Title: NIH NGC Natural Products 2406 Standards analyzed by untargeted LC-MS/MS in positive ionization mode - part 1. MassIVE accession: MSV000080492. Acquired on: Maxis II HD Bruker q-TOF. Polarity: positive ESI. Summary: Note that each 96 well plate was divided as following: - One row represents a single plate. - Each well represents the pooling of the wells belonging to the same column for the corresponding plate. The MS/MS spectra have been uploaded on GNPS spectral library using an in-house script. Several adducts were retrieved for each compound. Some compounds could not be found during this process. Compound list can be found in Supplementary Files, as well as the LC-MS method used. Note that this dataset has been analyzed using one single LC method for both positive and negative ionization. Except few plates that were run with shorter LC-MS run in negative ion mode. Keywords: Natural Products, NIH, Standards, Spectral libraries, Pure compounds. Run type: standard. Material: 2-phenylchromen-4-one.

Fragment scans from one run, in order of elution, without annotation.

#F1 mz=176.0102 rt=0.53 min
- Major (over 20%): 95.010; 104.016; 116.005; 86.003
- Minor (up to 20%): 125.013; 109.989; 95.997; 90.922; 77.000; 116.103; 79.021; 129.005; 146.009

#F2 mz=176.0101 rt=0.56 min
- Major (over 20%): 95.008; 86.004; 116.007; 104.018
- Minor (up to 20%): 118.003; 94.983; 125.011; 96.008; 146.011; 77.987; 129.008; 86.988

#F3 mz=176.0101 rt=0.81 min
- Major (over 20%): 104.015; 95.011; 86.004; 116.006; 96.002
- Minor (up to 20%): 146.009; 154.949; 125.013; 106.992; 97.935; 87.993; 105.004; 109.987

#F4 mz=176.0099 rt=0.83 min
- Major (over 20%): 104.014; 86.007; 95.010; 95.998; 86.984; 125.013; 76.999
- Minor (up to 20%): 116.009; 117.009; 77.991; 154.974; 94.983; 135.165; 136.999; 79.021; 105.001; 96.091; 86.069

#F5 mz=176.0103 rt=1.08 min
- Major (over 20%): 95.010; 86.007
- Minor (up to 20%): 116.006; 104.007; 106.998; 138.996; 120.934; 125.011; 137.938

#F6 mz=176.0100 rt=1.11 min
- Major (over 20%): 95.009; 104.015; 86.005; 86.992
- Minor (up to 20%): 97.003; 96.004; 116.008; 132.986; 125.013

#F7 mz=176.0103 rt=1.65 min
- Major (over 20%): 95.009; 104.014; 86.004; 125.010; 116.005; 103.992
- Minor (up to 20%): 95.996; 123.896; 92.877; 77.001; 107.000; 105.011; 146.008; 111.985; 88.908; 152.987; 126.001

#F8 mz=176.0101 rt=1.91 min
- Major (over 20%): 86.004; 95.011; 104.015; 116.007; 97.004; 125.011
- Minor (up to 20%): 146.008; 118.949

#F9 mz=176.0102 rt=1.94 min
- Major (over 20%): 95.009; 104.016; 116.005; 86.004
- Minor (up to 20%): 77.000; 125.007; 146.006; 79.022; 133.073; 72.991; 86.988; 119.004; 118.947; 117.937; 77.927; 95.999; 161.049

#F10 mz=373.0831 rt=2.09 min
- Major (over 20%): 137.023; 158.999
- Minor (up to 20%): 189.009; 163.038; 247.013; 146.999; 83.051; 170.998; 237.028; 147.043; 304.082; 238.050; 134.994; 115.040; 125.018; 259.059; 213.019; 177.011; 349.063; 257.083; 289.057; 313.038; 98.952; 128.012; 85.029; 273.042; 119.051; 138.025

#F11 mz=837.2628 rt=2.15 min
- Major (over 20%): 257.083
- Minor (up to 20%): 137.024; 258.086; 147.044

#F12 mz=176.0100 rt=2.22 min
- Major (over 20%): 95.010; 86.003; 116.006
- Minor (up to 20%): 95.999; 104.016; 125.014; 98.995; 119.997; 97.994; 76.973; 86.985; 124.998; 138.971

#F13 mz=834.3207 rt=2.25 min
- Major (over 20%): 333.099; 391.141; 303.052; 269.083; 351.110; 315.087; 373.132; 245.084; 409.153
- Minor (up to 20%): 271.099; 243.103; 241.088; 305.068; 334.101; 287.094; 257.046; 227.069; 392.144; 297.077; 269.119; 321.063; 195.081; 229.089; 304.056; 273.080; 223.077; 355.124; 270.087

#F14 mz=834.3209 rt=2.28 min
- Major (over 20%): 333.100; 303.053; 269.082; 391.139; 297.079; 241.087; 373.130; 245.080; 315.091; 305.070; 271.099; 229.086; 275.057; 195.087; 273.083; 199.083; 316.090; 259.061; 269.121
- Minor (up to 20%): 200.084; 270.084; 251.072; 257.046; 244.093; 267.104; 321.067; 196.083; 217.084

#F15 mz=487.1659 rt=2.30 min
- Major (over 20%): 373.128; 269.080; 199.075; 303.051; 257.044; 289.106; 315.090; 333.092; 241.123; 383.044; 229.047; 245.081; 227.048; 391.129; 329.138; 213.055; 305.065; 195.082; 231.058; 271.091; 230.059; 229.090; 276.064; 228.081
- Minor (up to 20%): 241.051; 275.065; 213.089; 297.078

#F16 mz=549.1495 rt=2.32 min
- Major (over 20%): 333.096; 303.050; 373.129; 257.046; 79.021; 315.088; 269.081; 391.139; 289.108; 245.081; 241.087
- Minor (up to 20%): 304.051; 269.119; 227.073; 383.044; 334.099; 213.052; 199.074; 271.097; 355.121; 285.115; 267.102; 243.105; 374.136; 241.121; 329.143; 316.092; 275.056

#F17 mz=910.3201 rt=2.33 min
- Major (over 20%): 333.099; 373.129; 303.051; 289.106; 391.141; 315.089; 383.042; 316.094; 245.081
- Minor (up to 20%): 453.132; 471.133; 413.095; 305.067; 269.080; 243.101; 297.075; 334.102; 257.047; 327.123; 227.069; 229.088; 385.055; 355.123; 269.114; 329.141; 285.114; 287.091; 229.051

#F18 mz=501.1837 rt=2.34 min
- Major (over 20%): 257.046; 391.148; 315.086; 303.053; 333.101; 269.079; 195.078; 243.102; 258.051; 199.076; 213.089; 373.128; 171.082; 227.071; 185.059; 185.097; 355.121; 281.121; 201.025; 285.103; 229.048
- Minor (up to 20%): 273.078; 79.021; 209.137; 183.086; 241.087; 297.080; 201.090

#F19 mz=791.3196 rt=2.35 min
- Major (over 20%): 79.020; 161.060; 533.243; 515.230; 411.220; 95.012; 359.191; 487.238; 419.199; 391.189; 455.208; 473.219; 409.204
- Minor (up to 20%): 369.207; 413.197; 171.110; 185.098; 297.156; 437.198; 197.099; 243.100; 349.183; 203.109; 534.247; 431.215; 331.166; 217.123; 393.208

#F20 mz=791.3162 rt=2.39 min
- Major (over 20%): 161.059; 533.241; 455.213; 211.110; 515.225; 409.200; 211.150; 243.097; 385.213; 229.123; 411.215; 79.020; 205.051; 135.081; 325.147; 487.232; 427.212; 396.095; 367.187; 369.203
- Minor (up to 20%): 215.106; 213.131; 145.065; 257.081; 279.135; 222.126; 245.129; 391.191

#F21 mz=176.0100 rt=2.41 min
- Major (over 20%): 95.009; 86.006; 104.015; 116.007; 77.987
- Minor (up to 20%): 96.003; 146.008; 86.992; 125.012; 95.104; 90.002; 77.000; 109.985; 91.944; 106.999; 87.995; 107.070

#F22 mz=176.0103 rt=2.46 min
- Major (over 20%): 95.008; 104.014; 86.005; 125.010
- Minor (up to 20%): 95.999; 146.008; 104.995; 107.005; 97.995; 118.001; 116.995; 118.948; 118.120; 86.999

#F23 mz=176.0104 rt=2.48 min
- Major (over 20%): 104.014; 95.010; 116.006; 86.003; 146.010; 125.013
- Minor (up to 20%): 96.004; 105.010; 86.996; 99.005; 137.167; 76.999; 95.094; 154.972; 101.982

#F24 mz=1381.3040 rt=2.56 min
- Major (over 20%): 285.076; 461.109
- Minor (up to 20%): 286.079; 462.112; 270.052

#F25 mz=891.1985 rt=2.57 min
- Major (over 20%): 285.076; 461.111; 270.054
- Minor (up to 20%): 286.081

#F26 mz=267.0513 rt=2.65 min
- Major (over 20%): 267.050; 252.026
- Minor (up to 20%): 120.024; 111.005; 209.002; 154.983; 237.000; 253.027; 129.068

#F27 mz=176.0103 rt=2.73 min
- Major (over 20%): 95.009; 116.006; 125.010; 104.012; 86.004
- Minor (up to 20%): 146.009; 137.002; 76.998; 86.992; 147.000; 96.006; 99.006; 97.993; 97.004; 79.020; 118.001; 78.993; 107.001

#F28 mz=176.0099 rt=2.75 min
- Major (over 20%): 95.009; 104.015; 116.007; 86.003; 125.011
- Minor (up to 20%): 86.996; 96.002; 146.005; 108.000; 99.005; 87.999; 107.001; 103.860; 91.976; 117.002; 116.103; 152.985; 86.025; 86.081; 85.982

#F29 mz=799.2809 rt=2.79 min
- Major (over 20%): 303.050; 391.140; 333.097; 373.130; 257.046; 315.086; 269.082
- Minor (up to 20%): 267.105; 304.053; 285.113; 241.083; 227.070; 327.124; 287.056; 305.063; 245.083; 270.088; 195.082; 297.079; 287.090; 243.101; 355.118; 392.144; 269.119; 337.108; 271.094; 273.073; 289.106

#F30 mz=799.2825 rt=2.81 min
- Major (over 20%): 303.052; 333.097; 391.139; 373.128; 257.045; 315.086; 269.083
- Minor (up to 20%): 227.072; 287.093; 392.144; 269.118; 355.119; 327.122; 297.082; 267.103; 289.105; 345.131; 374.131; 241.083; 245.079; 259.067; 239.106; 183.086; 253.089; 243.106; 285.111; 217.081; 351.113

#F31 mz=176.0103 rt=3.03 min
- Major (over 20%): 95.008; 104.014; 116.007; 86.004
- Minor (up to 20%): 125.012; 87.000; 117.000; 79.020; 116.100; 96.003; 93.857; 105.011; 109.989

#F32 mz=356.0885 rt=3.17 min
- Major (over 20%): 315.055; 91.055; 333.063
- Minor (up to 20%): 259.094; 79.021; 213.012; 287.056; 316.056; 271.064; 297.050; 242.006; 229.052; 105.072; 334.075; 224.000; 205.065; 314.981

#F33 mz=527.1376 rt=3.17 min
- Major (over 20%): 225.092; 449.106; 259.094; 225.054; 105.070; 317.087; 299.082
- Minor (up to 20%): 335.094; 197.069; 289.114; 91.055; 154.082; 448.976; 403.089; 347.111; 352.127; 227.071; 271.095; 228.035; 450.111; 231.029; 197.041; 405.063; 150.134; 405.125; 179.082; 186.088; 187.152

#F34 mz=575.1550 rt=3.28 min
- Major (over 20%): 362.091; 269.068; 260.063; 167.039
- Minor (up to 20%): 464.119; 218.038; 353.091; 371.097; 314.210; 253.059; 242.053; 158.031; 250.943; 315.073; 199.180; 223.073; 511.140; 259.961; 149.027; 411.253; 195.038; 361.688; 289.223

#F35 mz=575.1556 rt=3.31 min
- Major (over 20%): 260.062; 362.091; 269.063; 223.078; 167.039
- Minor (up to 20%): 251.054; 270.069; 176.046; 261.058; 363.100; 371.102; 260.023; 353.087; 163.092; 315.057; 261.287; 168.038; 209.034; 393.087; 464.132; 260.260; 264.043; 87.044

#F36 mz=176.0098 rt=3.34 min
- Major (over 20%): 95.009; 104.015; 116.007; 86.005; 125.011; 146.006
- Minor (up to 20%): 86.992; 116.994; 85.973; 119.920; 107.001; 118.944

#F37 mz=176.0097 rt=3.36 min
- Major (over 20%): 95.009; 104.014; 116.007; 86.003
- Minor (up to 20%): 125.011; 76.998; 109.984; 95.998; 86.992; 137.013; 85.944; 85.988

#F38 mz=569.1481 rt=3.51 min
- Major (over 20%): 449.103; 431.090; 403.099; 450.109; 421.108
- Minor (up to 20%): 467.116; 226.065; 225.055; 242.057; 432.095; 404.103; 393.110; 319.109; 375.108; 227.067; 419.092; 422.112; 378.085; 211.076; 348.112; 197.058

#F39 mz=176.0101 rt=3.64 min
- Major (over 20%): 95.009; 116.006; 104.014; 86.003; 96.001
- Minor (up to 20%): 146.009; 125.011; 88.065; 116.997; 105.013; 118.995; 94.936; 97.997; 76.999; 106.998

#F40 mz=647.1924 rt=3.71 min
- Major (over 20%): 253.087; 335.091
- Minor (up to 20%): 254.090; 336.093; 225.093; 210.066

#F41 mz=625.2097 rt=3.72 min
- Major (over 20%): 253.087; 210.068
- Minor (up to 20%): 254.092; 225.091

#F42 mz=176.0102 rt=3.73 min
- Major (over 20%): 95.010; 104.015; 86.004
- Minor (up to 20%): 116.010; 96.006; 105.017; 87.000; 97.879; 107.005; 99.008; 105.004; 152.951; 85.980; 125.013; 97.005

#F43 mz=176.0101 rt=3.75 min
- Major (over 20%): 95.010; 104.015; 116.004
- Minor (up to 20%): 96.008; 86.003; 146.010; 86.994; 76.997; 109.987; 94.869; 118.994; 95.074

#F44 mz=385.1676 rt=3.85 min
- Major (over 20%): 249.077; 209.045; 353.138; 295.099; 221.083; 191.034; 179.034; 131.050; 313.109
- Minor (up to 20%): 203.069; 103.056; 231.066; 85.028; 197.047; 354.146; 283.099; 250.079; 227.057; 125.059; 296.102; 133.065; 311.133; 193.015; 307.132; 207.032; 210.048; 83.012; 153.018

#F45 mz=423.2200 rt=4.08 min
- Major (over 20%): 355.159; 233.083; 179.033; 131.048; 337.140; 103.055; 251.094; 283.097
- Minor (up to 20%): 104.058; 234.086; 356.166; 177.093; 180.037; 191.035; 193.049; 355.018; 138.069; 209.133; 145.104; 105.074; 165.087; 207.069; 310.127; 191.004; 192.078; 173.095; 235.055; 83.013

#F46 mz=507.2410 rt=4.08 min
- Major (over 20%): 231.069; 451.179; 507.235; 315.125; 255.065; 371.188; 249.073; 297.117; 353.171; 233.024; 177.029; 232.073
- Minor (up to 20%): 367.129; 452.179; 135.083; 219.066; 121.101; 189.019; 245.082; 467.125; 303.129; 254.053; 107.055; 269.118; 121.073; 285.006; 256.079; 199.003

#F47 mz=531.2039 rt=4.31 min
- Major (over 20%): 337.145; 233.079; 195.064; 427.103; 177.054
- Minor (up to 20%): 234.086; 338.146; 149.059; 251.094; 178.060; 295.132; 217.047; 428.111; 196.068; 191.034

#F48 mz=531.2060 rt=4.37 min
- Major (over 20%): 337.144; 233.080; 195.065; 177.054
- Minor (up to 20%): 338.146; 251.089; 179.036; 191.033; 196.068; 83.012; 295.134; 234.085

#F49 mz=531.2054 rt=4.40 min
- Major (over 20%): 233.083; 337.143; 195.063; 177.054; 251.087
- Minor (up to 20%): 109.064; 191.065; 179.034; 196.073; 295.133; 191.032; 107.049; 140.041; 205.158; 255.202; 235.098; 153.019; 103.051; 323.126; 190.061; 421.107; 214.796; 251.038; 302.003; 508.077; 188.046; 178.056; 106.049

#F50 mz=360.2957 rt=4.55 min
- Major (over 20%): 79.021; 282.281
- Minor (up to 20%): 142.121; 125.095; 135.120; 109.096; 184.169; 247.239; 83.042; 142.097; 283.278; 83.086; 111.079; 81.063; 266.259; 191.174

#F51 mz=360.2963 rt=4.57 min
- Major (over 20%): 79.021; 282.280; 247.247
- Minor (up to 20%): 265.254; 81.069; 266.261; 170.157; 80.023; 121.100; 125.128; 95.091; 280.142; 135.118; 240.279; 198.184; 142.165; 248.244; 97.100; 167.177; 184.176; 149.131; 81.016
